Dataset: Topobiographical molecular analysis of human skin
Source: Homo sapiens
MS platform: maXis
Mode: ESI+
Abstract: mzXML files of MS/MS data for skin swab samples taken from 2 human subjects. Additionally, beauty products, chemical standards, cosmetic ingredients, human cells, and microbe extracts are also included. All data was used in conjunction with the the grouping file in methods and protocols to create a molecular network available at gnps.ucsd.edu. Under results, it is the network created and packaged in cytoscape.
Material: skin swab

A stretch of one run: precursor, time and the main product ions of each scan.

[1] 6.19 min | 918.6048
>10% at m/z 227.1996, 229.9258, 246.9214, 247.9318, 250.9106, 256.9631, 319.9370, 321.9278, 339.9373, 341.9356, 411.9440, 431.9413, 433.9412, 453.9508, 454.9372, 543.9573, 545.9551, 563.9672, 565.9630, 566.9507, 655.9688, 657.9650, 675.9802, 677.9774, 678.9689, 789.9905, 790.9990, 918.5945.

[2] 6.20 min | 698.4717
>10% at m/z 149.0635, 163.0787, 215.1382, 227.2010, 228.2061, 261.1405, 389.2635, 399.1755, 681.4424, 698.4680.
<10% at m/z 99.0428, 105.0329, 142.9333, 143.1140, 167.0398, 199.1150, 276.1564, 324.7846, 370.0788, 394.2979, 400.1731, 422.2128, 497.2708, 642.3796, 650.4166, 664.4658, 683.4620, 695.4952.

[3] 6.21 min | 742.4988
>10% at m/z 227.2013, 228.2039, 725.4616, 726.4716, 742.4989.
<10% at m/z 99.0428, 107.0865, 193.1318, 195.1262, 197.1170, 243.1252, 249.0572, 283.1951, 305.1271, 325.0893, 393.1557, 421.7799, 435.2539, 443.2110, 447.2690, 502.4181, 538.1432, 552.3347, 637.4360, 665.7682, 700.8191, 727.4694, 728.4926.

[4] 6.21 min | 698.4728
>10% at m/z 163.0783, 198.1539, 207.1392, 227.2000, 228.1991, 337.1701, 389.2621, 681.4425, 682.4427, 683.4385, 698.4636.
<10% at m/z 133.0856, 133.1039, 146.0952, 216.1484, 224.1541, 287.1467, 299.1795, 309.1095, 337.0993, 377.2037, 383.2125, 419.1707, 420.0464, 458.9065, 552.2974, 695.1096, 696.4455.

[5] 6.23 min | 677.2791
>10% at m/z 109.0686, 337.1070, 365.1341, 366.1391, 675.4332.
<10% at m/z 95.0475, 120.0935, 135.1185, 137.1295, 169.0656, 184.0730, 262.0681, 335.1265, 335.2802, 337.7785, 338.1101, 349.2565, 349.2936, 367.1303, 369.2492, 391.8265, 417.2272, 485.2848, 637.8926, 640.4108, 657.4479, 669.0707, 674.4927.

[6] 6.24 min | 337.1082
>10% at m/z 314.1411, 335.1263, 337.1053.
<10% at m/z 109.0685, 110.1050, 142.9390, 155.0351, 159.1214, 173.0124, 177.0022, 195.0678, 210.1919, 219.2047, 221.1151, 222.1199, 238.1136, 255.1010, 273.1164, 275.1528, 276.1596, 279.1178, 293.1254, 295.1619, 296.1676, 308.1418, 309.1462, 319.2084, 332.1511.

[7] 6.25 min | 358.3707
>10% at m/z 105.0340, 163.0755, 358.3673.
<10% at m/z 127.9907, 129.0568, 157.9774, 164.0798, 175.1476, 201.1895, 249.2170, 279.1677, 283.0599, 301.1476, 302.1468, 316.1743, 340.3650, 343.1452, 355.3688, 356.3789.

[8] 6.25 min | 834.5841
>10% at m/z 177.1098, 227.2007, 228.2038, 275.1509, 337.2011, 341.2646, 443.2054, 831.5125, 832.4969, 834.5800.
<10% at m/z 117.0927, 133.0868, 135.1161, 210.9160, 221.1328, 231.1732, 244.1615, 265.1668, 267.1681, 276.1581, 282.2655, 435.2038, 444.2265, 457.3402, 717.4211, 803.4343, 817.5483, 832.0074.

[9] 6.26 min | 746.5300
>10% at m/z 227.2019, 228.2061, 443.2089, 729.4950, 746.5250.
<10% at m/z 109.0976, 157.0866, 163.1137, 177.1131, 210.1113, 212.1305, 243.1640, 266.1747, 267.2364, 273.1284, 279.1943, 304.6791, 316.1715, 385.1842, 387.2393, 405.2731, 418.2267, 421.2253, 444.2025, 645.2650, 651.4136, 730.5098, 731.5119.

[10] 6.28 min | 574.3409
>10% at m/z 149.0240, 205.0867, 206.0898, 279.1588, 280.1640, 301.1400.
<10% at m/z 121.0291, 150.0267, 167.0296, 227.1994, 228.2060, 293.2088, 302.1453, 539.3225, 554.4011, 571.4220.

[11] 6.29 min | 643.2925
>10% at m/z 227.2002, 228.2047, 365.1376, 366.1377.
<10% at m/z 105.0369, 107.0844, 113.0303, 117.0906, 161.0963, 174.8821, 177.1123, 178.1097, 178.1469, 221.1378, 244.1586, 251.1228, 253.0705, 255.2359, 271.2302, 301.1414, 317.1729, 367.1325, 381.1170, 420.5150, 440.9883, 564.2996, 627.4711, 641.4406.

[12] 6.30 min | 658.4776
>10% at m/z 157.1233, 177.1108, 227.2011, 228.2049, 383.2012, 639.4548, 641.4448, 642.4454, 656.4980, 658.4711.
<10% at m/z 97.1034, 133.0832, 135.0456, 149.0974, 161.0963, 163.0782, 177.1293, 178.1309, 197.1281, 215.1595, 253.2096, 265.1591, 277.9234, 295.2651, 403.2983, 423.1691, 550.0240, 640.4651.

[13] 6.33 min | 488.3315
>10% at m/z 109.0975, 133.0887, 185.0804, 199.1260, 204.1085, 221.1339, 232.1445, 260.0152, 291.0168, 338.7838, 395.2219, 410.1866, 438.1867, 442.1880, 466.1363, 470.3308, 480.3697, 485.2908, 486.3186, 488.3266.
<10% at m/z 437.2249.

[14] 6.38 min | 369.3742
>10% at m/z 223.1995, 227.1363, 324.3243, 325.3315, 355.1077, 367.1384.
<10% at m/z 106.0889, 107.0885, 109.0997, 164.9956, 168.0305, 182.0690, 221.1607, 283.3422, 326.3339, 327.2040, 337.1576, 353.2209.

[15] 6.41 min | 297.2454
>10% at m/z 95.0870, 107.0836, 121.1016, 135.1177, 141.1267, 149.0968, 151.1461, 153.1273, 154.1311, 161.0956, 163.1105, 165.1284, 167.1081, 183.1398, 219.2099, 233.2268, 237.1829, 243.2118, 251.2356, 252.2438, 257.2490, 261.2218, 279.2320, 280.2368.
<10% at m/z 113.0972, 123.1119, 153.0904, 154.0959.

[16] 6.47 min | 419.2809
>10% at m/z 163.0767, 419.2748.
<10% at m/z 105.0323, 132.0783, 149.0271, 174.1414, 177.1134, 184.0164, 205.1980, 213.0901, 221.1489, 249.1073, 273.1548, 307.1690, 341.2661, 389.0939, 417.3491.

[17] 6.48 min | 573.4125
>10% at m/z 112.0853, 133.0869, 182.1710, 227.1345, 239.1611, 242.1620, 250.9621, 257.1031, 257.2466, 331.2153, 333.1866, 369.1805, 455.3401, 469.2453, 480.8016, 491.3314, 495.3250, 536.8663, 539.4214, 564.8981, 565.3951, 565.8973, 567.3778, 570.4581, 571.3310, 571.4622, 571.9005, 573.4086.

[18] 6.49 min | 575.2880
>10% at m/z 149.0577, 193.0840, 575.2856.
<10% at m/z 105.0347, 107.0474, 133.0829, 137.1039, 142.9397, 163.0762, 191.1695, 196.0716, 239.0867, 259.1122, 283.1850, 301.2656, 309.2015, 322.2278, 336.2638, 337.1222, 365.1689, 456.3426, 471.3297, 480.8234, 483.2678, 555.6195, 563.3034, 567.3881, 573.3893.

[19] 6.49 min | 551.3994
>10% at m/z 468.3885, 469.3935, 473.3446, 474.3483, 542.8795, 549.8981, 551.3938.
<10% at m/z 133.0865, 172.1376, 177.1120, 210.0780, 254.1469, 265.1591, 274.1776, 287.1803, 451.3604, 452.3659, 459.2965, 473.4390, 527.4962, 531.3159, 543.3876, 543.6501, 545.3484, 545.8613, 548.3826, 549.3444.

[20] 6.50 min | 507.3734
>10% at m/z 498.8571, 499.3549, 499.8580, 501.3343, 501.8360, 507.3690.
<10% at m/z 117.0948, 122.0645, 133.0868, 144.0788, 175.0989, 177.1108, 213.2279, 215.1906, 221.1358, 239.1426, 265.1701, 283.1716, 333.1938, 406.2528, 414.7646, 429.3117, 442.1580, 490.8474, 499.5544, 500.3545, 502.3289, 505.8703.

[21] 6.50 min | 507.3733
>10% at m/z 133.0870, 414.7625, 498.8565, 499.3599, 499.8572, 501.3317, 507.3696.
<10% at m/z 143.1056, 177.1132, 221.1413, 243.1468, 257.2494, 276.1629, 295.6877, 338.7291, 377.2115, 406.2481, 415.2633, 417.2435, 417.7434, 429.3211, 481.2636, 490.3423, 490.8364, 499.0692, 501.8289, 502.3317, 505.8615.

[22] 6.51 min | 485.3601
>10% at m/z 133.0858, 392.7466, 476.8412, 477.3431, 477.8449, 479.3210, 479.8224, 485.3561.
<10% at m/z 177.1133, 188.1014, 210.1170, 213.2189, 257.2480, 259.0897, 301.2790, 384.2321, 384.7357, 393.2516, 395.2286, 395.7294, 468.3273, 468.8338, 478.3422, 480.3261, 481.2541, 482.4063, 483.2908, 483.8463.

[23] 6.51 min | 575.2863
>10% at m/z 471.3287, 575.2837.
<10% at m/z 93.0692, 142.9402, 149.0588, 163.0785, 195.0584, 239.0884, 265.1027, 280.1086, 281.1157, 285.1958, 295.6854, 309.1897, 341.1043, 363.2464, 383.2707, 405.2330, 407.2664, 455.3323, 472.3208, 480.8015, 495.3200, 495.3936, 496.3879, 538.3400, 573.2497, 573.3959.

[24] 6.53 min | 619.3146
>10% at m/z 499.3603, 619.3087.
<10% at m/z 142.9392, 170.0777, 179.1884, 195.0627, 197.1084, 198.8792, 210.1140, 237.0706, 239.0868, 240.0920, 265.1042, 275.1935, 283.2531, 285.1319, 287.1513, 319.2165, 451.3056, 455.3337, 456.3357, 500.3664, 501.3597, 515.3546, 539.3543, 579.4320, 616.4942, 617.1731.

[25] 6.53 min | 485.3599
>10% at m/z 133.0842, 258.2494, 338.2315, 379.7794, 384.2398, 392.7476, 393.2562, 395.2263, 465.3829, 466.3781, 476.8434, 477.3444, 477.8466, 478.3513, 479.3166, 479.8199, 482.4026, 483.3470, 483.4069, 483.8524, 485.3578.
<10% at m/z 195.0983, 231.1581, 254.1436, 257.2443, 271.2652, 276.1534, 426.7920.

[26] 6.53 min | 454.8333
>10% at m/z 133.0882, 169.1940, 177.1119, 199.1249, 209.1931, 213.2198, 222.1474, 227.1998, 232.1296, 257.2416, 265.1571, 295.6921, 301.2696, 333.1900, 353.2170, 357.6774, 357.7714, 362.2226, 370.1052, 370.7356, 371.2411, 373.2095, 442.2831, 443.7874, 446.8225, 451.8235, 453.2956, 454.8298.

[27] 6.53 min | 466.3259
>10% at m/z 133.0856, 177.1111, 221.1387, 362.2257, 362.7250, 373.2155, 374.2052, 384.2337, 419.2288, 446.3146, 454.8285, 455.3317, 455.8358, 457.3073, 457.8114, 458.3091, 458.8055, 461.8435, 463.3436, 463.8451, 464.3445, 466.3226.
<10% at m/z 166.0903, 210.1136, 294.2080, 360.2464, 373.7129, 451.3617.

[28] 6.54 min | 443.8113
>10% at m/z 133.0867, 177.1127, 199.1279, 221.1401, 232.1268, 340.7105, 351.1990, 432.8167, 433.3166, 433.8187, 435.2932, 435.7944, 436.2968, 441.3296, 441.8274, 443.8072.
<10% at m/z 188.1030, 210.1142, 233.0666, 243.1545, 257.2488, 316.2187, 333.1860, 340.2112, 348.7266, 351.7027, 362.2210, 434.3101.

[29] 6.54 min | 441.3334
>10% at m/z 133.0874, 432.8156, 433.3163, 433.8195, 435.2933, 435.7954, 441.3277.
<10% at m/z 177.1099, 199.1261, 210.1209, 257.2479, 301.2695, 317.7164, 340.2075, 340.7098, 348.7239, 349.2228, 351.2012, 351.7027, 421.3544, 422.3539, 424.3037, 424.8026, 436.2995, 437.2296, 438.3735, 439.3652, 439.8232.

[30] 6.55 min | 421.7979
>10% at m/z 131.0725, 133.0870, 177.1137, 188.1024, 199.1250, 232.1317, 243.1509, 254.1440, 257.2455, 276.1528, 301.2786, 318.1932, 318.6944, 329.1889, 329.6923, 340.2106, 410.8026, 411.3037, 411.8034, 413.2811, 413.7819, 414.2883, 414.7872, 419.2730, 419.3182, 421.7943.
<10% at m/z 377.2110, 412.3050.
